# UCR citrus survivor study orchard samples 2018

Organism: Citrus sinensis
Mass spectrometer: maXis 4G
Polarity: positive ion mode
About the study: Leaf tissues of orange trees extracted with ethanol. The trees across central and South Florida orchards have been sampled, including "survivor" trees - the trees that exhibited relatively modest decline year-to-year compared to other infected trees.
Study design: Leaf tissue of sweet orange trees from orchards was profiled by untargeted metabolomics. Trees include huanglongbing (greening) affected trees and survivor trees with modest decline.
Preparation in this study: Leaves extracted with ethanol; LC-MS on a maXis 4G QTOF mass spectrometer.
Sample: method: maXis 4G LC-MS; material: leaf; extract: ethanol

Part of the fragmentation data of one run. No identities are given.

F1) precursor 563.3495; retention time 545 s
121.1029 27
122.0556 30
135.0435 26
135.1163 37
159.0832 35
174.0115 30
231.1105 33
233.0791 28
237.1123 33
243.0636 31
250.9481 30
252.0444 28
259.0909 30
275.0886 27
313.2636 28
317.0936 37
323.1245 30
383.1637 35
402.0327 32
417.2584 35
422.1511 28
426.3333 27
427.0857 27
432.3248 37
433.2846 31
441.1353 32
444.0305 33
444.1847 33
461.1655 32
475.2364 34
493.9025 32
546.3450 28
560.3354 36
560.4005 39
561.3538 76
563.3500 999

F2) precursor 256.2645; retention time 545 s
139.1141 29
144.1445 19
157.0668 43
161.0604 33
171.0824 72
173.0601 33
177.0584 33
184.0500 29
185.0583 26
185.1017 25
187.0379 25
189.0545 170
193.0488 27
199.0755 35
201.0549 221
202.0280 55
202.0636 21
203.0322 58
203.0700 35
205.0495 212
213.0569 102
215.0309 25
215.0714 55
217.0482 91
217.0877 48
226.0592 30
227.0702 240
228.0769 38
229.0497 999
229.0873 48
230.0565 37
231.0653 53
241.0854 24
243.0646 108
244.0731 121
256.2656 301

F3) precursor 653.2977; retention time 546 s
229.1549 75
284.0576 88
327.1489 128
349.1478 77
393.1877 73
409.2055 101
420.1965 102
440.2216 79
477.1956 73
482.1761 77
491.2130 80
521.2151 130
523.2670 121
525.2664 84
535.2458 81
551.2586 218
552.2631 130
565.2723 97
579.2581 524
580.2476 103
580.2802 92
583.2960 261
591.2558 141
593.2813 105
607.2604 201
610.2505 103
611.2840 531
612.2885 346
613.2775 72
618.0009 72
621.2894 149
626.3105 70
650.4313 90
651.2922 214
651.4037 79
653.3015 999

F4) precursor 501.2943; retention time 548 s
89.0589 26
91.0541 113
165.0898 26
179.0629 25
181.0904 27
186.1032 26
229.0872 42
243.1081 32
251.0757 35
258.0795 30
259.0982 64
260.1002 44
270.9846 43
271.1491 26
339.1597 27
345.9926 46
356.2050 35
364.1576 27
385.1063 26
386.1012 28
394.1328 27
421.2235 45
428.7137 35
436.6593 26
443.2327 26
448.9539 29
465.2313 29
477.2162 30
481.2467 33
498.2924 26
498.7856 41
499.2466 37
499.2808 41
499.3333 120
499.3862 46
501.2938 999

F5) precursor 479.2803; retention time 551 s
89.0586 111
91.0803 60
122.0712 85
127.1172 63
135.0490 64
146.1427 60
166.0880 64
177.0195 172
177.0493 66
178.0264 72
183.0368 69
187.1245 63
188.1048 72
189.0431 93
210.1134 69
218.0937 92
223.0962 102
233.0745 108
249.1868 85
251.0707 508
252.0735 97
254.1445 81
259.0994 76
261.0034 77
269.0811 206
318.1868 81
332.0193 66
339.2879 68
355.1366 89
377.2530 66
420.1908 98
474.6960 64
476.2746 140
477.2120 106
477.3064 129
479.2793 999

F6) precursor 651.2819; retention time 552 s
229.0889 66
353.2668 87
435.2180 57
443.1928 76
443.2118 74
444.1945 56
459.1820 60
462.2113 77
474.1979 77
475.1785 79
489.2260 117
490.1993 112
499.2066 191
500.1861 85
500.2215 108
501.1834 56
501.2271 85
502.2036 58
517.2253 147
518.2338 87
527.2015 60
529.2272 132
535.2313 81
545.2155 327
546.2252 74
547.2239 75
563.2391 125
564.2206 54
573.2250 128
574.2156 126
576.2582 60
605.2440 406
606.2419 145
607.2523 158
611.2762 68
651.2830 999

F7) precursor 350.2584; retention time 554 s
95.0865 39
99.0204 28
112.0277 85
112.9927 33
131.0025 212
134.1120 22
147.0117 19
149.0130 49
151.0063 18
176.0433 20
179.1295 19
205.0388 29
207.0960 21
216.1016 22
219.1260 23
223.0477 87
229.0847 55
231.1427 132
239.2312 46
246.0982 21
295.1936 108
313.2086 133
313.2817 68
314.2096 47
314.2765 30
328.1563 18
331.2144 174
332.2179 22
335.0910 22
341.2600 19
350.2571 999

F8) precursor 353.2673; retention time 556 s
83.0859 68
97.0465 108
111.0658 106
113.0791 86
115.0959 86
145.0309 75
148.1167 91
159.9770 73
163.1446 86
176.1257 86
181.0702 93
187.0403 86
241.0944 91
243.0669 86
244.0362 73
255.1555 78
259.0964 191
266.9889 83
280.2648 86
285.0814 86
308.0844 91
309.1426 118
311.1480 91
311.2090 70
313.2047 75
314.1550 101
314.6715 98
323.1582 131
324.2021 103
324.6776 103
330.1101 88
332.6815 93
333.2352 91
350.1297 101
351.1497 101
353.2686 999

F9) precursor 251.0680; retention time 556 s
157.0980 108
172.9498 105
195.0647 294
203.0546 155
203.8012 50
217.0394 170
220.1235 132
231.0632 124
232.1219 143
239.0814 139
251.0695 999

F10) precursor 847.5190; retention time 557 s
117.0512 16
119.0748 15
123.0397 18
143.0359 16
163.1544 20
165.0886 15
181.0568 17
184.0753 17
195.1005 15
211.0993 16
219.0754 19
225.1724 20
228.1390 20
229.0631 15
245.1892 15
259.0984 38
328.1583 26
408.5035 16
411.3679 28
465.2440 16
525.2673 32
535.3332 16
542.2011 19
563.3230 18
579.3751 21
586.7660 18
610.2833 19
613.3052 22
614.3413 33
637.4738 16
775.4229 23
807.9901 42
843.4846 17
843.5435 20
844.5990 19
847.5156 999

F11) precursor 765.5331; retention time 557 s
259.0925 6
281.0805 21
282.0841 7
331.2695 6
349.1417 7
437.1957 6
441.1132 6
509.1513 5
554.3264 5
561.3845 6
761.5655 7
762.4683 5
763.4850 6
765.5342 999

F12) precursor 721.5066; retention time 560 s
147.1218 5
239.0498 5
253.0665 6
259.0930 10
261.1032 6
307.1981 6
308.0806 7
336.2755 6
361.2013 6
367.8949 5
387.1407 5
412.2644 7
437.7383 6
442.2712 8
444.7693 6
499.2417 5
500.8334 6
501.3342 11
502.8416 7
514.3163 5
540.5304 6
668.3267 6
718.3208 7
721.5064 999

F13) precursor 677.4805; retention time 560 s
205.0858 7
237.1465 7
270.1661 6
283.1310 6
317.2067 13
345.2413 7
349.1457 17
373.7523 12
486.8250 7
500.8269 178
501.3278 104
501.8329 34
502.3332 7
503.8302 12
510.8178 6
515.3349 5
674.5258 6
677.4796 999

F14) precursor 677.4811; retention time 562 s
89.0601 16
149.1311 14
193.1200 14
195.0262 16
241.1584 14
257.1537 16
318.1995 16
321.0886 15
342.2356 17
343.0067 16
345.2393 18
349.1435 61
350.2314 14
350.7374 16
365.2408 14
372.2355 23
373.2135 17
378.7348 16
385.1149 14
410.2098 15
438.2505 15
464.8220 14
500.8290 437
501.2668 16
501.3309 250
501.8302 55
502.3307 18
509.8310 16
510.2602 15
519.8079 29
536.2056 14
541.2092 18
553.2217 41
554.2228 21
674.3926 25
677.4838 999

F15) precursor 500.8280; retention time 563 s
237.1463 7
270.1676 11
282.1481 11
288.6950 8
289.1916 8
302.6985 7
308.6880 8
317.2060 28
322.1982 10
330.7102 9
331.1975 7
345.2411 9
345.7366 9
350.2240 7
373.7464 28
374.2448 24
378.7468 10
387.7491 7
396.2546 9
396.7525 9
401.7780 15
430.2902 39
430.7892 24
435.2828 12
435.7809 9
443.7925 8
444.2986 8
444.7911 11
458.3109 6
486.8317 31
487.3334 16
487.8347 10
491.8188 21
492.3238 11
498.4038 7
500.8289 999

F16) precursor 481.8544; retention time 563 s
86.0627 58
86.0970 999
87.1003 238
155.0097 57
157.1310 54
187.0690 51
197.0973 52
199.1804 84
213.0570 59
220.1422 55
223.0919 52
229.0908 80
239.1641 50
251.0675 729
252.0748 129
267.2440 69
284.1978 224
313.1591 51
319.2002 60
322.2816 65
335.0746 54
340.2604 75
368.7618 65
369.2872 60
397.2722 106
408.3219 46
420.9505 52
433.3538 47
465.3415 70
479.2953 66
479.3358 84
480.1351 66

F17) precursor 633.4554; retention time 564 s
86.0928 15
124.0026 17
134.0890 17
159.1151 15
177.0432 15
201.1350 18
220.0957 21
281.0760 16
281.1191 18
288.0933 15
298.1131 15
308.0936 16
313.1648 17
316.0742 15
317.2059 16
349.1417 47
350.1383 15
351.1370 15
366.7042 15
372.7421 25
387.1091 16
397.2066 15
405.1203 18
490.3110 19
493.3390 17
498.7316 17
500.3573 15
500.8227 45
501.3297 109
501.8369 30
508.3220 15
511.8138 15
577.2521 18
631.4166 60
631.8316 25
633.4546 999

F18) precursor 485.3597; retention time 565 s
100.0743 23
128.0700 25
147.1149 24
154.9480 31
173.0622 24
179.0367 30
187.0514 21
189.0572 25
209.0782 24
217.0500 23
219.0598 26
219.1166 33
223.1024 33
225.1095 21
229.0862 105
239.0426 22
243.0824 21
245.1867 21
251.1642 39
259.1004 137
279.1203 35
282.1512 25
321.2743 62
322.2852 40
329.2787 22
336.2234 27
340.2971 21
353.1539 37
365.2338 25
425.2953 24
468.2185 21
482.3442 23
483.1719 24
483.2581 48
483.3439 78
485.3619 999

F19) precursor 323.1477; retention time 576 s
159.0349 133
168.0510 89
173.0139 77
185.0576 163
194.0722 82
201.0575 77
202.1675 112
203.0363 112
211.0722 173
211.1100 100
213.0583 156
219.0827 100
225.0926 119
227.0677 84
228.0394 98
229.0499 140
229.1173 79
231.0627 93
239.0674 570
241.0492 159
241.0873 145
245.2332 96
253.0859 89
255.0682 175
259.0974 121
263.0656 82
281.0786 810
282.0844 525
283.1313 82
285.1164 103
293.7220 100
294.0801 203
297.1097 96
299.0873 135
321.2374 135
323.1471 999

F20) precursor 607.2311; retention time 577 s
131.0895 50
145.0176 34
187.0754 32
193.2008 35
194.0924 70
222.0594 44
228.0630 51
232.0910 35
249.0967 34
263.1761 37
267.1611 37
305.1396 47
310.1107 49
312.0916 39
332.1083 41
338.1021 175
345.2468 61
346.2453 50
349.0876 33
349.1434 999
350.1439 152
351.1413 68
352.2503 35
368.1516 34
376.1158 32
421.1895 32
469.3492 36
474.2119 37
475.2178 54
531.2451 78
589.2627 63
591.2391 39
591.2802 33
604.4640 44
605.2728 64
605.3533 44

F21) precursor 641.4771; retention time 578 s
119.0842 273
123.0413 128
135.1161 237
159.1129 191
175.1494 246
189.1642 140
197.1345 167
209.0412 125
213.0532 158
223.0958 225
247.1464 131
259.1040 131
267.1748 137
273.1370 125
287.1226 140
316.1344 146
333.2468 131
363.2713 340
368.9249 173
381.2906 194
383.2852 149
393.2763 185
395.2211 131
409.1853 170
412.1040 131
433.3085 343
451.3244 383
469.3291 255
473.1809 270
533.8605 149
535.1495 152
553.4181 197
581.3671 431
593.9520 155
639.3987 999
641.4828 738

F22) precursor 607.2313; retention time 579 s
88.0452 59
109.1027 85
131.0829 45
177.1666 59
229.0844 67
244.1746 72
281.0779 55
311.1090 48
313.2822 51
338.1038 357
339.1045 135
340.1123 87
345.2382 117
346.2467 99
349.1002 51
349.1432 999
350.1460 294
350.3044 94
350.7103 55
421.2406 58
436.3231 75
459.1971 59
538.1971 58
549.2410 47
563.3886 73
585.3062 54
588.7937 48
589.2555 183
590.2804 74
591.2675 98
604.2832 47
604.4011 48
604.4482 79
605.2437 109
605.3956 58
605.4481 60

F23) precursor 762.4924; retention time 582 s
97.0613 29
110.9730 33
121.0329 27
137.0229 28
141.0611 28
147.1190 29
153.0516 28
178.9894 27
249.0641 34
262.2303 28
295.1565 64
297.1009 44
299.0719 26
300.0876 30
331.1187 44
345.1471 28
349.1527 30
352.1771 30
365.1530 30
389.7400 37
415.6687 28
436.0507 36
436.3434 999
437.3416 220
438.3410 104
441.2297 40
465.2036 26
484.3339 26
500.1711 29
501.3519 37
517.1232 29
521.1964 26
522.3638 27
567.1367 26
623.2528 28
708.9350 33

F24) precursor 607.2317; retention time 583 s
116.0701 26
125.0571 51
133.1027 35
155.1041 29
171.0744 27
185.0253 28
213.1179 27
217.1390 31
244.1761 59
253.1082 58
255.0605 30
269.1296 30
281.0728 103
292.0715 28
338.0983 52
339.1028 27
345.2484 31
347.2559 81
349.0603 39
349.1425 999
350.1473 324
350.2677 30
369.2530 32
380.1337 36
386.1010 37
401.1304 44
423.2593 50
458.5051 32
572.8641 45
576.6751 30
589.2654 33
590.2825 37
592.8422 39
604.4305 33
605.2657 43
605.4381 37

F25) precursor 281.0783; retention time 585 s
85.9693 83
86.0619 107
97.1022 83
125.0944 83
126.9162 53
139.1142 75
142.1193 53
148.0329 64
149.1272 110
151.1460 77
163.1481 187
165.1620 51
171.0324 45
174.8875 80
184.1684 192
185.0112 107
191.1797 77
215.9245 85
225.7822 69
229.0841 83
235.1477 77
258.0784 120
265.2611 131
281.0755 999

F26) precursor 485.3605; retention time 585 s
84.9629 13
109.1010 13
111.0716 13
137.0515 13
148.9992 23
161.1196 16
185.0611 15
189.0566 16
194.9607 13
219.1336 14
221.1172 26
222.2331 14
229.0879 24
229.1953 18
230.0963 13
244.0687 13
255.1159 26
256.8991 14
259.0979 110
260.1040 24
274.0307 13
283.1142 13
338.2761 15
370.1221 15
416.0686 13
421.1906 14
432.0262 15
444.2165 13
464.3284 15
465.7650 19
469.3230 13
475.2137 18
482.2461 26
482.3289 15
483.2596 33
485.3616 999

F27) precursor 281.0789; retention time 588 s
95.0872 233
97.1002 121
100.0774 74
131.0840 97
137.1314 97
139.0078 97
143.1025 94
187.0176 88
191.1791 91
192.9107 77
213.0536 77
224.1161 115
233.1258 103
252.0640 118
270.1830 68
279.2291 94
281.0812 999

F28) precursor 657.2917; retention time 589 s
95.0876 111
209.0706 111
211.1234 109
223.1270 109
261.1385 113
335.1270 116
355.1780 129
393.2096 140
403.1847 142
410.2003 140
423.2154 157
424.2203 157
437.2285 233
451.2656 168
452.2367 146
454.2312 109
461.2510 111
480.2549 153
481.2201 380
495.2426 166
496.2653 231
497.2505 157
502.2394 118
523.2416 185
524.2374 358
547.2226 126
567.2537 146
583.2654 216
584.2626 185
585.2590 116
611.2484 643
612.2548 615
613.2983 718
614.3152 410
615.2950 161
657.2871 999

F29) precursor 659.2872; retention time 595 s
81.0781 11
113.0598 11
163.1510 15
164.0834 12
165.0116 11
203.9631 12
213.0551 15
224.0900 13
229.0931 28
243.0690 12
267.1100 18
279.1756 18
311.0869 12
313.2088 20
324.1447 12
334.1411 11
335.1209 16
337.1696 13
349.2505 17
379.2243 13
384.8907 18
391.1664 23
400.7159 11
403.1830 68
442.1460 13
466.4561 12
493.2590 13
554.3435 16
584.2651 13
593.1436 12
599.8757 19
611.2224 15
613.2984 17
657.2806 27
657.4340 16
659.2894 999

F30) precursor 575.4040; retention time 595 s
81.0298 153
86.0953 999
87.0449 108
95.0854 111
113.0630 66
120.0772 89
140.0682 100
183.1484 97
197.0839 66
199.1799 84
211.1505 69
217.1366 97
227.1747 140
231.1414 67
243.1737 153
275.8904 66
287.6883 84
324.2233 89
325.2340 101
331.2179 84
340.2635 122
345.2454 172
347.2444 94
349.1438 567
350.1451 115
403.1925 86
438.3159 75
457.0869 64
462.3131 92
462.8179 67
471.3012 64
513.2783 76
519.3707 100
557.4130 64
573.3229 80
573.3778 70

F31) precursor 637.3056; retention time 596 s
123.0429 55
141.0681 49
147.1150 72
150.0938 49
193.1214 58
295.1941 271
296.1906 91
300.0883 162
301.2083 54
313.2076 308
315.1362 48
331.2184 308
332.2159 69
337.0216 164
356.1490 155
357.1508 181
393.0856 201
394.0854 78
411.1106 64
469.1205 59
525.1770 258
551.4196 78
552.4420 113
553.4364 58
570.4512 92
571.2979 65
574.2492 107
575.2634 102
581.2419 531
582.2474 113
633.4274 65
634.2871 131
635.2757 154
635.3644 61
635.4321 113
637.3065 999

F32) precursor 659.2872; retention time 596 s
136.0837 58
150.0821 44
207.0248 45
255.1213 68
259.0942 50
275.1808 43
295.1514 45
295.1987 80
296.2025 70
313.2024 59
331.2100 64
334.1159 53
345.1586 41
365.1239 42
394.2193 44
401.1326 43
402.7882 43
403.1899 225
404.1959 83
413.3469 58
421.2421 65
422.8527 74
423.8546 73
429.2613 45
431.3080 42
440.1126 48
487.2025 56
511.2051 53
535.7336 45
613.2899 52
626.2734 48
656.4567 65
657.2730 152
657.3648 121
657.4416 106
659.2878 999

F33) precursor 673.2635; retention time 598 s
97.1014 154
119.0838 142
164.0777 154
177.1613 165
186.0689 169
207.1011 215
211.1231 154
243.1772 165
244.1796 177
250.1664 169
259.0962 384
260.0876 142
301.0187 196
308.0682 142
309.1348 173
311.1231 258
311.1530 142
329.1562 250
345.2466 688
349.1402 999
350.1410 327
361.2677 146
381.0702 154
410.3510 165
412.1040 142
417.3162 173
444.3627 146
449.3643 150
460.9926 200
540.7201 142
613.2537 192
653.5421 181
656.4090 146
670.1654 177
671.3655 177
673.2682 788

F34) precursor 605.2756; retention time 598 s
197.0778 22
281.0804 28
345.2377 90
346.2443 62
349.1404 356
350.1481 71
401.1731 32
405.2000 29
414.1799 21
415.1947 34
416.1886 28
429.2126 47
430.2173 29
431.2169 40
443.2245 21
445.1940 24
445.2356 62
458.2430 27
459.2200 50
459.2489 39
460.2184 23
461.2263 33
473.2320 63
474.2393 83
475.2167 22
487.2479 131
488.2561 81
489.2266 22
515.2431 41
516.2668 31
518.2460 23
531.2372 101
532.2427 91
533.2561 163
534.2562 63
605.2764 999

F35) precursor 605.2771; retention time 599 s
81.0300 19
135.1157 21
243.1736 34
345.2416 87
346.2454 35
349.0793 19
349.1445 228
350.1477 63
379.3257 21
414.1818 17
431.2159 42
444.2292 25
445.1979 25
445.2523 18
446.2383 17
457.2418 26
459.2181 56
460.2266 19
472.2271 18
473.2326 66
474.2423 24
475.2333 27
487.2507 108
488.2572 38
489.2647 16
503.2482 15
515.2523 25
518.2286 18
531.2355 77
532.2468 40
533.2539 160
534.2615 65
602.4240 27
603.3698 32
603.4234 22
605.2771 999

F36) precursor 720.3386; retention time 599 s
189.0266 46
223.0966 47
229.1034 47
251.0726 43
453.7106 54
461.2104 49
462.1879 55
473.1996 55
478.1812 58
489.2207 91
518.2510 78
531.2305 65
532.2633 62
533.2903 50
545.2344 167
546.2482 112
560.2744 100
561.2720 124
562.2446 56
563.2847 80
576.2665 64
590.2772 122
591.2766 72
597.4754 52
604.2959 78
618.2746 93
646.3058 154
650.4516 57
661.3264 547
662.3336 273
663.3338 113
664.3293 61
717.4600 77
717.4940 75
718.3663 49
720.3391 999

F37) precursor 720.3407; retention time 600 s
121.1092 63
135.1214 84
241.0894 67
311.1490 90
345.2643 63
357.1151 80
365.1111 70
369.1485 78
377.2012 69
388.2658 90
431.1712 77
463.3210 63
465.3426 64
503.2788 61
518.2626 109
531.2217 67
532.2773 112
544.2291 90
545.2457 277
546.2558 147
547.2302 119
559.2445 70
560.2621 202
561.2618 168
561.3282 93
563.2655 122
576.5356 72
604.2939 75
618.2689 90
631.8543 81
632.3251 95
646.3022 90
661.3281 944
662.3283 314
663.3381 132
720.3436 999

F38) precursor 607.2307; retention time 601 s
81.0297 54
124.0085 34
155.0657 31
190.1204 34
193.0856 29
207.0977 41
244.1479 36
271.1480 40
281.0831 67
282.0768 50
323.2401 41
337.3137 32
345.2309 39
346.2505 73
347.2480 39
347.2928 45
349.1416 999
350.1442 200
354.1994 33
379.2278 32
449.1500 33
459.1897 31
474.2455 44
485.2473 37
488.2573 43
501.2231 51
515.2339 49
533.2425 38
534.2741 40
541.3250 30
595.3992 30
596.3605 40
599.4796 31
603.9249 31
605.2763 426
605.4482 35

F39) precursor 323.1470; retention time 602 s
129.0701 77
149.0226 97
161.0605 77
168.0236 97
169.1037 84
171.0821 84
185.0660 75
193.0863 84
205.0842 86
208.0946 99
213.0543 117
215.0306 88
225.0908 143
227.0730 163
234.1080 101
239.0708 260
241.0474 317
241.0826 84
250.0628 86
253.0873 117
255.0682 288
259.0962 77
269.1254 119
271.1019 233
272.0681 92
281.0811 834
282.0887 114
285.1118 174
297.1124 475
299.0850 150
299.1967 88
307.2711 84
317.9934 108
321.1931 84
321.2490 81
323.1499 999

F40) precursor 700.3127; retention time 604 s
417.2048 39
417.3016 38
432.2140 77
434.2441 122
441.3224 38
445.1995 139
446.2085 71
447.2200 53
459.2208 53
460.2269 668
461.2333 322
462.2306 103
486.2117 42
487.2185 69
489.2359 51
492.2505 234
493.2671 42
505.2206 301
506.2378 47
518.2381 55
519.2427 115
520.2494 247
521.2510 64
531.2471 39
559.2331 131
560.2300 54
568.2662 42
575.5059 244
576.5106 97
591.2592 365
592.2636 144
641.2896 52
697.3715 53
697.4241 47
698.3719 43
700.3128 999
